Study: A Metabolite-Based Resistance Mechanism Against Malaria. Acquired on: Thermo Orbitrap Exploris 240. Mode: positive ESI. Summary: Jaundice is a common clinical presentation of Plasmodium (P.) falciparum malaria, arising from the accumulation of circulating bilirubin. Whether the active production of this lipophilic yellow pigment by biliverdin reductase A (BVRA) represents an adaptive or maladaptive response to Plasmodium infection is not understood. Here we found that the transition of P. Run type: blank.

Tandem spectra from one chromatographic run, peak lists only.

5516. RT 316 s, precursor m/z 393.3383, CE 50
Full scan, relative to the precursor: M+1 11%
60.897 19, 226.978 17, 250.160 22, 322.252 100

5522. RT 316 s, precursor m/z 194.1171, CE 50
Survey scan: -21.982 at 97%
58.065 26, 107.049 29, 114.984 33, 135.044 100, 194.118 78

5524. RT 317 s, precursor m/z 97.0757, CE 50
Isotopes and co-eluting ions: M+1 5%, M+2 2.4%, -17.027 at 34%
97.039 8, 97.076 100

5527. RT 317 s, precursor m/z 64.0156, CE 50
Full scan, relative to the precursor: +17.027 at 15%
45.317 100, 54.220 82

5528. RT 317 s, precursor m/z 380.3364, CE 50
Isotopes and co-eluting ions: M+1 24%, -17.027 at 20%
65.260 77, 74.496 89, 89.059 100, 90.821 75, 116.469 98

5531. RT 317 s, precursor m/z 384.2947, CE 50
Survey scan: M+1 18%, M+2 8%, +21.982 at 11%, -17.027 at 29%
83.107 85, 88.945 86, 144.179 100, 152.935 94

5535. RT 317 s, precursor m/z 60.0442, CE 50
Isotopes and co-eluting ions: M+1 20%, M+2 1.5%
42.034 2, 43.018 36, 60.044 100

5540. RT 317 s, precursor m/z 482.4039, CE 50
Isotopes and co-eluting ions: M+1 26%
80.385 54, 89.060 100, 320.704 60

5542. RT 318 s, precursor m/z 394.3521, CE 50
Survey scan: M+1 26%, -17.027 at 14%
74.940 61, 134.096 87, 167.147 51, 323.257 72, 394.346 100

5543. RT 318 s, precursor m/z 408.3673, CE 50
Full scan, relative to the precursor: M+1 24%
58.438 96, 77.996 79, 111.573 87, 202.606 88, 207.630 88, 278.659 100

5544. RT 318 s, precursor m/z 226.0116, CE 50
61.446 91, 68.179 100, 114.747 90, 123.362 95

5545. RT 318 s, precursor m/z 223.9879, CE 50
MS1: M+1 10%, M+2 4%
72.880 100, 83.538 100

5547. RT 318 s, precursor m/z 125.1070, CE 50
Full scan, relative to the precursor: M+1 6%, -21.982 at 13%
40.637 11, 47.458 9, 63.655 10, 90.368 11, 125.107 100

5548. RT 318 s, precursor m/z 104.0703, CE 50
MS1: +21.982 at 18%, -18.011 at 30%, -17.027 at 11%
40.682 76, 43.119 78, 58.065 100, 89.546 87

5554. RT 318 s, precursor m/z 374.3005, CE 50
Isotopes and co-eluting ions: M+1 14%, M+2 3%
86.758 93, 94.264 75, 95.582 91, 108.323 76, 213.655 87, 226.598 100, 316.388 89

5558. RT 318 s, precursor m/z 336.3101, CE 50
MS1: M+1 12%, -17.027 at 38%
63.330 81, 77.500 82, 95.198 100, 105.124 89, 107.185 84, 137.563 82, 140.867 72

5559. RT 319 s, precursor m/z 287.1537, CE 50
97.005 50, 120.105 32, 177.067 100, 180.081 83, 181.089 49

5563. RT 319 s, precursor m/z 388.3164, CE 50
66.369 76, 89.059 100, 94.620 91, 117.109 90, 155.168 78, 186.710 62, 300.383 71

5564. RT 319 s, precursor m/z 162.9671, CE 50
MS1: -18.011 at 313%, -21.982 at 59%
116.369 92, 140.851 91, 144.480 100

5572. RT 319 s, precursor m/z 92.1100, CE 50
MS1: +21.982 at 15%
44.049 28, 47.053 87, 49.001 22, 71.000 24, 74.087 52, 92.110 100

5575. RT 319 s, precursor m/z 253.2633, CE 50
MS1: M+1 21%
72.174 18, 101.390 21, 192.167 22, 226.464 20, 253.262 100

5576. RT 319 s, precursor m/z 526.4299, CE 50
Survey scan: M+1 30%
89.060 100, 176.866 85, 338.767 68, 497.307 86

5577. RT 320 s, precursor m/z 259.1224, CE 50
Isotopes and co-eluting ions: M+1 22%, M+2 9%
54.840 39, 57.298 37, 90.512 36, 98.793 38, 167.073 100, 171.734 35

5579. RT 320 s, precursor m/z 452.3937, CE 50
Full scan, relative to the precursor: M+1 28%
59.027 77, 59.087 75, 73.041 77, 89.060 100

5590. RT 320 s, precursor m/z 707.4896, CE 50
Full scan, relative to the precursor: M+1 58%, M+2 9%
98.950 97, 174.241 100, 244.762 92

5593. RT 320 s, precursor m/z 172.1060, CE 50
67.054 78, 109.101 58, 126.101 100, 148.893 30

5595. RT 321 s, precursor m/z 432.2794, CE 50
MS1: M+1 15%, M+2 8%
59.034 80, 63.286 89, 94.835 83, 95.803 82, 157.206 100, 226.406 96

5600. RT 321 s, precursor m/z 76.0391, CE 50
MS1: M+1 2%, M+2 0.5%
54.952 17, 76.039 100

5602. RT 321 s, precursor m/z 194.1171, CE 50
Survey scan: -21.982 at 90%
58.065 22, 107.049 27, 116.948 14, 135.044 100, 194.117 57

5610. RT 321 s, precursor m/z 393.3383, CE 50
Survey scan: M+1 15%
60.964 25, 251.164 21, 322.253 100, 375.072 20

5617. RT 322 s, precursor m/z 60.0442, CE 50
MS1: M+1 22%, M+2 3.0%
42.034 2, 43.018 39, 60.044 100

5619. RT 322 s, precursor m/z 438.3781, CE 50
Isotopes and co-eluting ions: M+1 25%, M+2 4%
66.286 69, 75.648 70, 89.060 100, 103.855 74, 136.772 74, 248.444 66, 300.845 71

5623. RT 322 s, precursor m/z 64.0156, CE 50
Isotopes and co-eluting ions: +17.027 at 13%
44.281 95, 49.773 100

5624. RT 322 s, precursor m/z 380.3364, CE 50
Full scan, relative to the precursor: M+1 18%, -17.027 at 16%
102.663 79, 133.749 85, 150.601 100, 180.230 90

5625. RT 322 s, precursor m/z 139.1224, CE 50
47.053 10, 74.087 14, 92.110 100, 139.122 9

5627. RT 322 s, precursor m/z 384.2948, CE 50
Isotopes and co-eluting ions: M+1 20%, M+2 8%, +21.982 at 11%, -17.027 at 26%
67.536 86, 208.418 100, 260.916 87, 292.313 87

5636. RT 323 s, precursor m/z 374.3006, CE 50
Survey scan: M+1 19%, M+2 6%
64.067 100, 97.013 70, 107.079 77, 228.271 84

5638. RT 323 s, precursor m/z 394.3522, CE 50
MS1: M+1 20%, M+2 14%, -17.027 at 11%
75.063 59, 89.060 60, 310.346 59, 323.257 100, 394.347 80

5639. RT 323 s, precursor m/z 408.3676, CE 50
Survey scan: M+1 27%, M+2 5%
62.723 82, 98.189 79, 153.017 92, 255.462 100, 289.386 81, 346.909 89

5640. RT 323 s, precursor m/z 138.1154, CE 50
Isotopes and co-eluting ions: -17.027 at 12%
73.082 21, 91.107 100, 91.113 30, 92.110 64

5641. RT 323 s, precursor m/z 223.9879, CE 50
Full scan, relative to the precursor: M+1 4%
95.223 100, 177.429 86

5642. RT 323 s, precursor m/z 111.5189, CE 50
70.065 100, 70.884 21, 91.006 25

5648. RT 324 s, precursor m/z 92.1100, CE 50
44.049 16, 47.053 49, 74.087 43, 92.110 100

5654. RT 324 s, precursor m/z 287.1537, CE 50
51.082 21, 82.117 17, 97.005 26, 135.021 20, 169.856 17, 177.068 75, 180.081 100

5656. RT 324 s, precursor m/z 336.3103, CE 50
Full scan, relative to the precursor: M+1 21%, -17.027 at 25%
59.660 91, 63.548 91, 64.603 86, 124.412 89, 135.374 84, 149.234 78, 210.563 100

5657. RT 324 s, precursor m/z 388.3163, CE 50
56.667 85, 74.921 98, 80.512 90, 136.097 100, 139.364 96

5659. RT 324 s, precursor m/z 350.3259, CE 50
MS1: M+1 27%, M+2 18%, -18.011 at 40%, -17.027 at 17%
50.304 86, 52.776 84, 57.352 100, 167.160 78, 277.302 85, 306.829 87

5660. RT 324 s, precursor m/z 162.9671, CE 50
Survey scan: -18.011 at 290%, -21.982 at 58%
49.137 77, 59.109 82, 62.198 65, 63.828 69, 65.098 63, 81.373 73, 132.082 100

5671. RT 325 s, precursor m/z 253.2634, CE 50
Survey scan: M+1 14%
65.385 17, 83.204 18, 111.755 22, 179.248 21, 245.660 16, 253.265 100

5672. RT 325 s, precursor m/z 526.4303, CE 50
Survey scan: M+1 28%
75.094 42, 89.060 100, 186.919 34, 351.248 41

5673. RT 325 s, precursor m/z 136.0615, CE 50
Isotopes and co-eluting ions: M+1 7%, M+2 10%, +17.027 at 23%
56.928 10, 136.062 100

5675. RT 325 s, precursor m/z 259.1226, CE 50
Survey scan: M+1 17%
102.781 47, 110.199 44, 160.553 41, 167.073 100

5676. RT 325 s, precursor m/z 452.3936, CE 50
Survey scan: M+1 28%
89.059 89, 256.939 75, 284.725 100, 286.319 71, 379.769 75

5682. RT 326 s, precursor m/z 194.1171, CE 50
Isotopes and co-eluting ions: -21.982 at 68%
48.975 15, 58.065 37, 107.049 34, 135.045 100, 194.117 87

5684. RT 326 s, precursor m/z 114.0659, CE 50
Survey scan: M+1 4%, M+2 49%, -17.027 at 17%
44.049 100, 68.925 14, 73.067 15, 114.066 99

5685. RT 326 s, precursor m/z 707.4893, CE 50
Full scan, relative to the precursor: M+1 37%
86.127 98, 102.559 96, 171.812 100, 345.701 83, 346.677 90

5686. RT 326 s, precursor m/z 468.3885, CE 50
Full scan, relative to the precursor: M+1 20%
57.020 92, 130.020 100

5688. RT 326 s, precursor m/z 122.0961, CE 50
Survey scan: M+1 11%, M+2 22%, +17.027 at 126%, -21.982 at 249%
56.121 8, 122.096 100

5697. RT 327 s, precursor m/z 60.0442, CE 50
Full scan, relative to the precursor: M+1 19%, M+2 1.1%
42.034 2, 43.018 38, 60.044 100

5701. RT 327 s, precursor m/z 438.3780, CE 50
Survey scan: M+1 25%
89.060 96, 133.085 96, 138.962 93, 285.931 100

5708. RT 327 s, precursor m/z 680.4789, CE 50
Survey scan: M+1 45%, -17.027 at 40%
219.247 79, 241.559 83, 307.518 81, 581.697 100

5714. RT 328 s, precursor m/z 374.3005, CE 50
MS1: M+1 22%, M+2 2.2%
63.430 92, 76.796 85, 94.553 88, 100.580 96, 181.366 100, 249.324 89

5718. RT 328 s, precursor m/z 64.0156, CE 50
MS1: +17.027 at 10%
40.909 99, 41.429 75, 41.880 90, 43.125 83, 44.203 76, 44.434 77, 46.028 81, 52.145 79, 52.424 88, 53.412 77, 53.528 77, 55.393 78, 56.943 86, 58.351 85, 60.054 100, 61.250 83, 61.432 77, 62.392 82

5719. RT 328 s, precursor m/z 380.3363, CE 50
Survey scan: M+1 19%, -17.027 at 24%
50.900 77, 62.054 92, 89.060 100, 187.485 88, 336.588 90

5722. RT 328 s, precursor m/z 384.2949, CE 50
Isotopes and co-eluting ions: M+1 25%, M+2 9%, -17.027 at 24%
50.912 92, 297.313 86, 377.595 100

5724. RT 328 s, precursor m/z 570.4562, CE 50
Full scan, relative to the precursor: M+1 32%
89.060 100, 271.697 55, 287.308 62, 486.309 62

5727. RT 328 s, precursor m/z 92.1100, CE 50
44.049 18, 47.053 62, 74.087 45, 92.110 100

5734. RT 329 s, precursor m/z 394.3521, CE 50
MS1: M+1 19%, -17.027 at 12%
89.060 100, 151.820 58, 243.265 63

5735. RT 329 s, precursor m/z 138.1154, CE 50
41.936 18, 51.971 17, 73.083 25, 91.107 100, 91.113 32, 92.110 42, 116.959 15

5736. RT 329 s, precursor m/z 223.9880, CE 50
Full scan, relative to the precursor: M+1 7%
51.218 91, 61.311 96, 66.046 95, 79.836 100, 94.808 90, 101.649 94, 110.935 92

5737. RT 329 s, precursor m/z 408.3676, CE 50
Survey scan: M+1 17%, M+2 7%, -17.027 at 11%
68.999 100, 252.188 91, 257.005 94

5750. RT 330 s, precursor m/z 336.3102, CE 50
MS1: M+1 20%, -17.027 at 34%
53.028 100, 58.238 94, 59.722 97, 91.169 98, 94.374 91

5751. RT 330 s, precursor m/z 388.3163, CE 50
61.623 78, 64.804 95, 76.376 83, 81.673 76, 89.060 100, 104.428 75, 114.099 75

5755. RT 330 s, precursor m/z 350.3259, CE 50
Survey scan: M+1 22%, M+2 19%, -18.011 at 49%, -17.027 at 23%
56.187 99, 79.660 100, 139.572 98
